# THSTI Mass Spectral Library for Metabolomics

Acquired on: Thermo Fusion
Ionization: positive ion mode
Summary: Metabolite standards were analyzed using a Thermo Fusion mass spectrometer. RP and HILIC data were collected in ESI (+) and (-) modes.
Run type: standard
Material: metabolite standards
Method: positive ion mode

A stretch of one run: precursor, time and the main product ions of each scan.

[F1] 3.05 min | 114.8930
61.9435 = 275 | 69.0698 = 412 | 72.0806 = 774 |
75.0115 = 318 | 79.0540 = 999 | 96.0806 = 841 |
97.0647 = 379 | 100.0058 = 391

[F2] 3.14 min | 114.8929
72.0806 = 773 | 79.0541 = 999 | 89.0078 = 228 |
96.0807 = 471

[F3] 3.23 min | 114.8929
69.0697 = 625 | 72.0806 = 957 | 74.0824 = 325 |
75.0516 = 260 | 79.0540 = 999 | 90.0348 = 297 |
96.0805 = 957

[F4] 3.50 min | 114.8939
64.9745 = 270 | 66.9200 = 288 | 69.0697 = 514 |
72.0806 = 834 | 72.0897 = 279 | 79.0540 = 999 |
96.0806 = 757 | 108.9058 = 294

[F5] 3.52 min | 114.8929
66.0628 = 310 | 69.0698 = 399 | 72.0806 = 913 |
74.0599 = 303 | 74.0963 = 337 | 79.0540 = 999 |
96.0805 = 698

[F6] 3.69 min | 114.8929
69.0697 = 341 | 72.0806 = 861 | 74.0963 = 303 |
79.0540 = 999 | 96.0805 = 663

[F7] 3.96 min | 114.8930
69.0700 = 410 | 72.0806 = 983 | 74.0962 = 442 |
79.0540 = 899 | 96.0805 = 999 | 96.9979 = 282

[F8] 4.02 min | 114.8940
72.0805 = 750 | 79.0540 = 999 | 96.0806 = 938

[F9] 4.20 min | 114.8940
63.9896 = 289 | 69.0698 = 438 | 72.0807 = 513 |
79.0540 = 999 | 92.9070 = 277 | 95.0254 = 285 |
96.0807 = 792

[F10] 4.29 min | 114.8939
53.0306 = 257 | 69.0697 = 405 | 72.0806 = 375 |
74.0961 = 267 | 79.0540 = 999 | 96.0806 = 690

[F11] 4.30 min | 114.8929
69.0698 = 293 | 72.0806 = 764 | 79.0540 = 999 |
96.0807 = 805 | 97.0647 = 373 | 114.8925 = 338

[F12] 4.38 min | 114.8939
72.0806 = 999 | 74.0599 = 405 | 79.0540 = 898 |
96.0806 = 666 | 97.0648 = 350

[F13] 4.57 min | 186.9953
61.3530 = 70 | 73.7536 = 53 | 104.9922 = 999 |
112.8291 = 65 | 113.3663 = 66 | 129.3280 = 71 |
138.4650 = 61 | 139.3125 = 66 | 173.4776 = 171

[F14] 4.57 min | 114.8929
69.0697 = 456 | 72.0806 = 501 | 79.0540 = 999 |
96.0806 = 638

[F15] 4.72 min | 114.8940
69.0697 = 327 | 72.0805 = 616 | 79.0542 = 999 |
96.0806 = 280

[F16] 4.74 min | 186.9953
56.2356 = 52 | 64.6246 = 54 | 68.2408 = 56 |
104.9922 = 999 | 105.7574 = 53 | 112.8954 = 74 |
113.2517 = 56 | 117.6598 = 52 | 120.7389 = 48 |
133.7846 = 49 | 173.4805 = 133

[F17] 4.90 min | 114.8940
69.0697 = 549 | 72.0806 = 671 | 79.0540 = 999 |
87.9307 = 254 | 96.0805 = 607

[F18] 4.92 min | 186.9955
53.9474 = 42 | 54.9790 = 44 | 57.9906 = 41 |
104.9922 = 999 | 121.9508 = 64

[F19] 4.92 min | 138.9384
81.0447 = 999 | 109.9420 = 59 | 121.0393 = 106 |
122.0710 = 336

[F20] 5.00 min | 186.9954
104.9922 = 999 | 177.0986 = 41

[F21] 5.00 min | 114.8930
64.9786 = 303 | 69.0697 = 606 | 72.0806 = 880 |
79.0540 = 999 | 80.0573 = 397 | 96.0806 = 783

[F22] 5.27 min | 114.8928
69.0698 = 516 | 72.0806 = 999 | 73.0442 = 391 |
79.0541 = 985 | 96.0805 = 641 | 97.0645 = 472

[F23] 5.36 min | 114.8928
72.0806 = 902 | 79.0541 = 999 | 96.0806 = 485

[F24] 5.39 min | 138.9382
81.0447 = 999 | 93.0447 = 70 | 121.0394 = 148 |
122.0710 = 299

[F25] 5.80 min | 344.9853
50.0402 = 59 | 57.9490 = 58 | 63.9522 = 51 |
78.9525 = 57 | 81.0333 = 117 | 104.9921 = 999 |
112.8957 = 124 | 128.9538 = 58 | 144.9268 = 146 |
145.0732 = 55 | 194.2099 = 60 | 262.9806 = 512

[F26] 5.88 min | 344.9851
75.0346 = 49 | 78.0209 = 42 | 81.0333 = 107 |
83.0807 = 41 | 103.0435 = 45 | 104.9922 = 999 |
109.8804 = 47 | 112.8952 = 71 | 128.9533 = 71 |
144.9271 = 125 | 200.9915 = 48 | 261.0559 = 49 |
262.9803 = 641 | 307.6773 = 54

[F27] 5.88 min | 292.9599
58.4935 = 48 | 81.4146 = 49 | 112.8955 = 63 |
123.5200 = 47 | 128.9532 = 999 | 140.5922 = 47 |
168.3350 = 57 | 173.4713 = 127 | 173.4806 = 335 |
204.0103 = 52 | 233.5375 = 59

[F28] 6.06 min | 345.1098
81.0334 = 39 | 104.9922 = 192 | 112.8955 = 63 |
174.9924 = 61 | 183.9929 = 162 | 186.0082 = 635 |
202.0033 = 69 | 204.0187 = 999 | 222.0290 = 46 |
245.0452 = 96 | 262.9807 = 100 | 345.1084 = 290

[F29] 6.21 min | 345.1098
81.0334 = 70 | 104.9922 = 333 | 131.9500 = 34 |
144.9266 = 68 | 145.8481 = 34 | 149.8517 = 31 |
160.9762 = 33 | 174.9921 = 112 | 183.9930 = 173 |
186.0082 = 761 | 202.0029 = 88 | 204.0187 = 999 |
222.0294 = 71 | 227.0343 = 61 | 245.0447 = 93 |
262.9808 = 182 | 328.0827 = 41 | 345.1083 = 336

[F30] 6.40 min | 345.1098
81.0334 = 96 | 91.0491 = 51 | 104.9922 = 391 |
109.0406 = 49 | 112.8953 = 67 | 122.0707 = 57 |
124.9107 = 55 | 144.9272 = 132 | 160.9015 = 76 |
174.9919 = 147 | 183.9925 = 206 | 186.0082 = 686 |
200.9917 = 69 | 202.0022 = 72 | 204.0189 = 999 |
245.0450 = 123 | 262.9801 = 304 | 330.1614 = 51 |
336.3487 = 48 | 345.1082 = 375

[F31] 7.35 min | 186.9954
52.0397 = 41 | 96.8861 = 45 | 100.9306 = 47 |
101.8888 = 47 | 104.9922 = 999 | 106.0013 = 45 |
128.9533 = 100

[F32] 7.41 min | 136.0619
73.9818 = 61 | 77.0181 = 56 | 92.0240 = 57 |
119.0348 = 264 | 136.0614 = 999

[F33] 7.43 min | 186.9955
52.6772 = 63 | 63.7613 = 56 | 71.8223 = 53 |
73.8655 = 54 | 90.2743 = 63 | 103.7502 = 56 |
104.9922 = 999 | 129.6007 = 58 | 134.9772 = 62 |
157.1983 = 58 | 173.4724 = 126 | 173.4815 = 161 |
177.6787 = 69

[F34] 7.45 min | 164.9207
53.9126 = 66 | 65.9588 = 66 | 85.8821 = 60 |
88.9202 = 58 | 98.0721 = 76 | 101.0082 = 426 |
106.9497 = 52 | 115.0526 = 55 | 119.0187 = 999 |
124.0240 = 68 | 137.0289 = 183 | 142.0346 = 625 |
160.0445 = 132 | 161.1881 = 60

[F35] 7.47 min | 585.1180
50.0317 = 44 | 62.8959 = 43 | 64.9709 = 39 |
72.9012 = 38 | 72.9294 = 43 | 144.9269 = 100 |
154.1269 = 42 | 160.9010 = 49 | 290.2681 = 48 |
301.8390 = 48 | 307.2524 = 48 | 339.9240 = 42 |
365.1042 = 737 | 527.1569 = 999

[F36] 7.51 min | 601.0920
60.0318 = 57 | 139.0954 = 56 | 179.1797 = 64 |
185.0111 = 70 | 250.7454 = 61 | 264.0079 = 69 |
290.0178 = 73 | 365.1042 = 766 | 414.8136 = 72 |
432.9777 = 60 | 511.9801 = 64 | 527.1565 = 999 |
543.1322 = 165

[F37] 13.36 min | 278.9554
69.0977 = 57 | 69.1002 = 58 | 149.0230 = 999 |
196.9176 = 148

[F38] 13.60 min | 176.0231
53.0245 = 55 | 98.9751 = 102 | 118.0861 = 999 |
120.9808 = 50

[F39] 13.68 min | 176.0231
65.2490 = 60 | 98.9751 = 138 | 101.5315 = 67 |
113.2115 = 59 | 116.9856 = 60 | 118.0861 = 999 |
128.6055 = 54 | 173.4783 = 144

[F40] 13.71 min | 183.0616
86.1048 = 64 | 93.1181 = 74 | 100.0244 = 69 |
100.9711 = 152 | 101.0082 = 431 | 119.0187 = 999 |
124.0239 = 118 | 137.0293 = 137 | 142.0345 = 796 |
160.0451 = 526
